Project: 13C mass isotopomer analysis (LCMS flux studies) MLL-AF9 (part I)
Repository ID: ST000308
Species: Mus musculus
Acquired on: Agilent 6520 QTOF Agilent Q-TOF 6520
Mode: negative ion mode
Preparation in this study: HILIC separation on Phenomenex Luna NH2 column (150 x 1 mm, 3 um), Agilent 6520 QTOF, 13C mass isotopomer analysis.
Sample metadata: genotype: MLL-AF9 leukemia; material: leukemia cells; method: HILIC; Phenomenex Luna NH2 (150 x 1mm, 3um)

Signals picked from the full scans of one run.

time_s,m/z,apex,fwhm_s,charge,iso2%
1032,330.078,1.5e3,11,-,-
1032,425.088,1.4e3,12,-,-
1033,345.089,3.5e3,50,-,-
1033,517.272,1.4e3,13,-,-
1033,531.278,1.3e3,4,-,-
1034,489.270,1.8e3,31,-,-
1035,271.999,2.4e3,9,-,-
1037,970.473,5.1e3,10,1,24
1037,484.730,3.8e3,10,2,-
1037,443.130,3.3e3,65,-,-
1037,327.031,1.8e3,48,-,-
1037,402.994,1.8e3,12,-,-
1037,616.980,1.6e3,9,1,-
1038,325.031,4.2e3,111,-,-
1038,330.082,1.8e3,46,-,-
1038,521.112,1.4e3,41,-,-
1038,261.056,1.4e3,48,-,-
1039,620.018,2.8e3,9,-,-
1039,271.154,2.0e3,12,-,-
1039,486.247,1.7e3,49,-,-
1039,780.022,1.5e3,8,1,-
1040,347.077,2.0e3,12,-,-
1040,234.919,1.7e3,11,-,-
1040,672.222,1.3e3,48,-,-
1040,283.265,1.3e3,16,-,-
1040,192.960,1.3e3,9,-,-
1041,519.109,2.8e3,53,1,-
1041,117.020,1.8e3,8,-,-
1042,331.104,2.7e3,151,-,-
1042,652.304,2.4e3,10,2,-
1043,501.264,2.2e3,166,-,-
1043,115.076,1.5e3,38,-,-
1044,175.042,4.2e3,37,1,-
1044,442.133,2.7e3,77,-,-
1044,329.094,1.7e3,6,-,-
1044,458.220,1.4e3,33,-,-
1045,871.405,4.4e3,9,1,17
1045,435.197,2.3e3,11,2,-
1045,214.913,1.6e3,49,-,-
1045,471.256,1.5e3,47,-,-
1047,276.930,3.4e3,60,-,-
1047,344.031,1.5e3,32,-,-
1047,423.096,1.3e3,26,-,-
1048,196.975,5.9e3,8,-,-
1048,173.003,2.0e3,11,-,-
1048,198.954,1.4e3,25,-,-
1049,129.018,2.8e3,11,1,-
1049,152.985,2.2e3,9,-,-
1049,143.106,1.5e3,45,-,-
1049,235.180,1.5e3,151,-,-
1050,184.984,3.1e3,8,-,-
1050,271.158,1.9e3,36,-,-
1050,313.906,1.3e3,49,-,-
1051,347.085,1.7e3,24,-,-
1052,372.134,1.3e3,85,-,-
1053,479.299,1.4e3,12,-,-
1054,618.235,1.9e3,266,-,-
1054,527.277,1.4e3,141,-,-
1055,344.034,1.3e3,18,-,-
1056,249.035,4.3e3,197,-,-
1056,389.122,1.6e3,43,-,-
1057,515.282,2.6e3,57,-,-
1057,329.092,2.2e3,45,-,-
1058,304.063,1.5e3,93,-,-
1059,805.984,3.7e3,7,-,-
1059,401.021,2.2e3,11,-,-
1060,470.255,4.6e3,251,-,-
1060,517.269,1.8e3,67,-,-
1060,531.283,1.4e3,92,-,-
1060,415.175,1.3e3,45,-,-
1061,475.941,3.0e3,8,-,-
1061,157.122,2.4e3,107,-,-
1061,486.251,1.6e3,19,-,-
1061,477.938,1.4e3,10,-,-
1062,439.964,1.8e3,8,-,-
1062,499.278,1.5e3,60,-,-
1062,246.968,1.4e3,9,-,-
1063,276.932,3.4e3,12,-,-
1063,170.998,2.7e3,9,-,-
1063,513.295,2.6e3,88,-,-
1063,488.266,1.6e3,25,-,-
1064,388.130,2.5e3,232,-,-
1064,472.248,2.5e3,107,-,-
1064,283.264,1.6e3,15,-,-
1066,347.090,1.5e3,7,-,-
1066,289.092,1.3e3,14,-,-
1067,276.050,1.3e3,35,-,-
1068,249.032,3.8e3,22,-,-
1068,446.229,1.3e3,69,-,-
1069,719.055,4.2e3,10,2,-
1070,718.804,2.7e3,11,2,-
1070,958.740,1.8e3,11,3,-
1070,502.253,1.4e3,117,-,-
1071,162.838,2.7e3,94,-,-
1072,358.154,1.7e3,143,-,-
1072,959.743,1.3e3,11,-,-
1073,1187.222,1.3e3,12,-,-
1074,514.881,3.7e3,11,-,-
1074,424.975,1.9e3,10,-,-
1074,516.878,1.9e3,12,-,-
1074,323.026,1.7e3,10,-,-
1074,317.095,1.5e3,65,-,-
1074,1187.556,1.3e3,12,-,-
1075,476.925,3.4e3,10,1,46
1075,480.970,2.5e3,11,1,-
1075,516.882,1.5e3,10,-,-
1075,830.025,1.5e3,9,-,-
1075,498.908,1.3e3,10,-,-
1076,136.934,2.0e3,93,-,-
1076,390.129,1.3e3,158,-,-
1077,573.874,1.6e3,11,-,-
1077,430.033,1.4e3,12,-,-
1078,483.978,4.7e3,12,-,-
1078,158.924,3.7e3,11,-,-
1078,541.937,1.5e3,15,-,-
1079,448.002,6.1e3,11,1,-
1079,853.050,4.9e3,8,1,-
1079,521.934,4.8e3,12,1,43
1079,408.010,3.4e3,12,-,-
1079,891.006,3.0e3,8,1,-
1079,928.957,2.2e3,9,1,-
1079,59.014,2.1e3,7,-,-
1079,595.867,1.7e3,11,-,-
1079,597.865,1.3e3,12,-,-
1080,485.979,2.6e3,10,1,-
1080,347.080,2.1e3,10,-,-
1080,561.952,1.8e3,12,1,-
1080,134.047,1.7e3,11,-,-
1080,541.945,1.6e3,14,-,-
1080,505.270,1.3e3,19,-,-
1081,611.841,3.0e3,11,1,95
1081,966.917,1.5e3,10,-,-
1082,830.356,2.3e3,11,3,-
1082,389.119,1.6e3,16,-,-
1082,664.320,1.4e3,21,-,-
1082,687.771,1.3e3,13,-,-
1083,488.273,1.5e3,11,-,-
1084,423.092,1.4e3,80,-,-
1085,515.282,2.6e3,57,-,-
1085,529.287,2.5e3,129,-,-
1085,503.271,2.3e3,91,-,-
1085,471.254,1.4e3,36,-,-
1086,487.280,4.2e3,266,-,-
1086,345.089,3.4e3,137,-,-
1086,401.196,1.5e3,22,-,-
1087,344.032,1.5e3,27,-,-
1088,486.248,1.6e3,92,-,-
1088,235.178,1.3e3,23,-,-
1088,261.057,1.3e3,12,-,-
1089,444.236,1.7e3,105,-,-
1089,327.032,1.3e3,24,-,-
1090,288.067,1.5e3,83,-,-
1090,389.123,1.5e3,10,-,-
1090,248.042,1.4e3,56,-,-
1091,210.931,1.9e3,31,-,-
1092,199.804,1.2e3,15,-,-
1093,347.087,1.9e3,43,-,-
1094,235.182,1.4e3,5,-,-
1095,283.264,1.4e3,9,-,-
1095,198.952,1.3e3,23,-,-
1096,271.156,2.3e3,39,-,-
1096,313.905,1.4e3,6,-,-
1096,389.116,1.4e3,5,-,-
1097,214.913,1.7e3,32,-,-
1098,174.985,1.3e3,20,-,-
1100,235.179,1.3e3,19,-,-
1100,276.047,1.3e3,21,-,-
1101,307.077,2.0e3,41,-,-
1101,488.272,1.6e3,13,-,-
1101,173.957,1.5e3,22,-,-
1101,389.122,1.5e3,35,-,-
1102,331.918,2.4e3,72,-,-
1102,198.954,1.4e3,65,-,-
1103,344.029,1.5e3,28,-,-
1105,119.034,1.9e3,39,-,-
1106,313.907,1.3e3,19,-,-
1107,311.909,1.4e3,31,-,-
1110,327.028,1.7e3,19,-,-
1111,334.692,1.4e3,23,-,-
1111,344.033,1.2e3,11,-,-
1112,330.080,1.7e3,117,-,-
1114,368.998,1.8e3,12,-,-
1115,110.898,3.2e3,136,-,-
1115,108.901,2.2e3,100,-,-
1115,808.117,1.7e3,10,1,-
1116,230.529,5.9e3,10,2,-
1116,329.092,1.9e3,79,-,-
1117,522.031,2.7e3,11,1,-
1117,573.952,2.0e3,10,1,55
1117,269.518,1.3e3,9,-,-
1118,519.932,2.6e3,11,-,-
1118,484.046,1.9e3,9,1,-
1118,489.275,1.8e3,17,-,-
1118,271.158,1.6e3,16,-,-
1119,208.534,2.2e3,10,2,-
1119,517.271,1.8e3,44,-,-
1119,260.512,1.7e3,8,-,-
1119,577.991,1.4e3,10,-,-
1120,157.123,2.1e3,21,-,-
1120,134.046,1.7e3,22,-,-
